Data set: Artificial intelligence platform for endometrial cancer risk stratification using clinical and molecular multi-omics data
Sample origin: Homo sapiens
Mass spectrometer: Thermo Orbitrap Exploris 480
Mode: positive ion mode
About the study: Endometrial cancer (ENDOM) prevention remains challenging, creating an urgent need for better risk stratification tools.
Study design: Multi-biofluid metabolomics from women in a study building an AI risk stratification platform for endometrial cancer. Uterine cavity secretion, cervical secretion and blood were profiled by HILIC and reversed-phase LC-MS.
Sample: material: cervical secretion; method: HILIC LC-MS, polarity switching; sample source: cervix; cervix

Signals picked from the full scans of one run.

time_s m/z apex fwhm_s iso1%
180 99.092 5.1e5 35 -
180 194.007 4.4e5 4 -
180 159.028 3.7e6 7 -
180 114.073 2.2e6 10 -
180 383.190 8.1e5 6 -
180 840.572 7.5e5 8 73
180 838.556 6.0e5 9 -
180 72.045 5.5e5 11 -
180 414.762 5.3e5 10 -
180 796.547 5.2e5 5 -
180 844.605 4.9e5 5 -
180 742.536 3.7e5 7 -
180 660.492 3.1e5 7 -
181 776.580 1.3e6 9 -
181 872.541 1.2e6 13 -
181 819.593 1.1e6 7 -
181 399.164 8.8e5 4 -
181 572.334 7.4e5 3 -
181 437.095 5.7e5 9 -
181 334.274 4.5e5 13 -
181 671.127 4.4e5 7 -
181 528.172 3.5e5 5 -
182 695.481 1.1e6 8 -
182 550.350 8.6e5 3 -
182 268.120 5.0e5 4 -
182 415.263 4.6e5 11 -
182 428.259 3.8e5 7 -
182 296.295 3.3e5 7 -
182 664.429 9.2e5 12 72
182 188.201 8.8e5 7 -
182 832.571 5.2e5 9 -
182 678.469 4.8e5 5 -
183 130.159 3.6e6 7 9
183 816.575 2.4e6 8 54
183 818.590 2.0e6 7 -
183 121.040 1.5e6 7 -
183 777.583 6.9e5 7 -
183 775.567 6.4e5 10 -
183 730.970 5.5e5 5 -
183 671.462 5.4e5 7 71
183 423.777 4.4e5 13 -
183 453.069 4.3e5 9 -
183 839.560 3.6e5 6 -
184 210.185 1.8e6 5 17
184 346.018 1.5e6 11 -
184 369.161 1.2e6 6 -
184 202.217 1.1e6 8 -
184 552.269 1.0e6 4 30
184 456.404 9.0e5 3 -
184 686.137 6.7e5 7 -
184 377.966 6.7e5 9 -
184 343.296 6.2e5 3 -
184 710.825 3.9e5 5 -
184 590.225 3.3e5 3 -
184 676.455 3.3e5 5 -
184 353.187 3.9e6 6 18
184 314.179 3.2e6 5 18
184 530.287 3.2e6 4 26
184 375.169 1.8e6 6 -
184 812.542 1.7e6 7 45
184 268.173 1.7e6 5 17
184 391.143 1.3e6 6 25
184 389.268 1.3e6 3 24
184 286.184 1.3e6 7 15
184 695.147 1.2e6 5 -
184 436.775 1.1e6 7 38
184 240.233 8.8e5 4 -
184 548.334 8.4e5 3 -
184 568.242 5.6e5 3 -
184 457.408 5.4e5 3 -
184 239.106 5.1e5 7 -
184 279.094 4.7e5 7 -
184 687.446 4.4e5 9 -
184 114.893 4.0e5 25 -
184 407.117 3.1e5 4 -
185 709.823 1.1e6 5 122
185 139.050 9.3e5 15 -
185 285.200 8.1e5 5 -
185 336.290 7.7e5 19 -
185 454.389 7.4e5 4 -
185 301.122 6.1e5 5 -
185 275.210 5.7e5 7 -
185 524.335 3.2e5 3 -
186 508.303 1.9e6 3 24
186 367.284 1.7e6 4 -
186 411.231 9.8e5 6 -
186 186.076 6.2e5 5 -
186 705.481 5.7e5 5 -
186 287.143 4.8e5 11 -
186 204.087 4.4e5 5 -
186 686.474 3.6e5 7 -
186 361.992 1.4e6 10 -
186 112.051 1.4e6 17 -
186 830.557 5.5e5 11 -
186 605.220 5.3e5 10 34
186 268.264 4.8e5 6 -
186 774.526 4.1e5 2 -
187 352.166 1.8e6 6 22
187 445.288 1.4e6 11 56
187 249.113 1.0e6 8 16
187 650.440 9.4e5 7 40
187 685.803 6.8e5 7 -
187 710.492 6.4e5 8 -
187 344.254 3.6e5 15 -
187 104.071 3.2e5 25 -
188 112.896 1.5e6 24 -
188 506.288 1.4e6 3 21
188 365.268 1.2e6 4 -
188 686.442 1.0e6 9 73
188 83.061 1.0e6 36 -
188 724.497 9.8e5 3 28
188 677.450 8.7e5 5 39
188 528.270 8.2e5 3 -
188 335.139 7.7e5 5 -
188 672.422 4.5e5 7 -
188 370.089 7.0e5 10 -
188 219.175 3.8e5 7 -
188 410.202 3.5e5 11 -
188 621.194 3.3e5 14 -
188 496.357 3.3e5 7 -
189 99.055 1.2e6 29 -
189 357.238 7.4e5 9 -
189 150.128 3.1e5 5 -
189 162.059 9.5e5 7 -
189 282.280 8.2e5 20 -
189 379.221 6.8e5 8 -
189 155.154 4.9e5 7 -
189 323.134 4.4e5 7 -
190 414.358 1.8e6 3 32
190 190.050 9.7e5 9 -
190 724.833 9.3e5 7 81
190 708.456 9.1e5 9 64
190 74.060 3.6e5 47 -
190 288.290 3.4e5 9 -
190 468.305 3.2e5 12 -
191 118.032 1.2e6 29 -
191 127.073 1.0e6 9 -
191 649.419 5.3e5 6 -
191 368.279 5.0e5 7 -
191 492.345 3.8e5 15 -
191 604.533 3.8e5 6 -
191 715.489 3.2e5 5 -
191 137.052 3.2e5 7 -
192 572.334 1.4e6 5 34
192 482.421 6.0e5 5 -
192 174.185 4.6e5 8 -
192 575.503 4.4e5 23 -
192 478.315 3.6e5 13 119
192 467.301 1.7e6 15 50
192 550.351 1.6e6 5 33
192 300.163 1.0e6 6 -
192 621.386 7.9e5 7 -
192 458.788 6.7e5 11 61
192 739.174 6.2e5 6 94
192 361.153 5.3e5 7 -
192 422.326 3.4e5 3 -
193 355.146 8.3e5 5 -
193 226.083 7.3e5 9 -
193 558.319 7.1e5 6 -
193 291.050 5.5e5 7 -
193 715.154 4.7e5 7 -
193 468.326 4.5e5 6 -
193 231.134 4.3e5 5 -
193 196.170 4.3e5 9 -
193 272.169 4.2e5 5 -
193 377.127 4.1e5 5 -
193 302.175 3.3e5 9 -
193 271.184 3.2e5 4 -
193 240.233 2.1e6 6 16
193 398.327 1.9e6 4 21
193 339.172 1.7e6 6 18
193 225.160 9.1e5 9 -
193 163.050 8.4e5 34 -
193 297.127 7.2e5 13 -
193 413.268 6.5e5 6 -
193 540.310 6.4e5 15 -
193 576.270 6.1e5 6 32
193 254.158 5.6e5 6 -
193 410.311 5.5e5 17 -
193 370.244 5.3e5 20 -
193 556.303 5.2e5 6 43
193 417.299 4.0e5 5 -
194 456.405 1.8e6 5 33
194 554.288 1.4e6 6 36
194 343.296 1.4e6 6 21
194 378.334 1.1e6 11 -
194 97.040 1.0e6 33 -
194 326.217 6.9e5 17 -
194 429.242 6.8e5 7 -
194 122.081 6.4e5 22 -
194 574.252 5.6e5 6 -
194 480.404 5.1e5 5 -
194 590.226 4.8e5 5 -
194 248.065 3.8e5 9 -
194 279.084 3.3e5 12 -
194 100.039 3.2e5 27 -
195 552.269 2.4e6 6 33
195 114.063 2.0e6 7 -
195 454.389 2.0e6 5 29
195 389.269 1.9e6 6 31
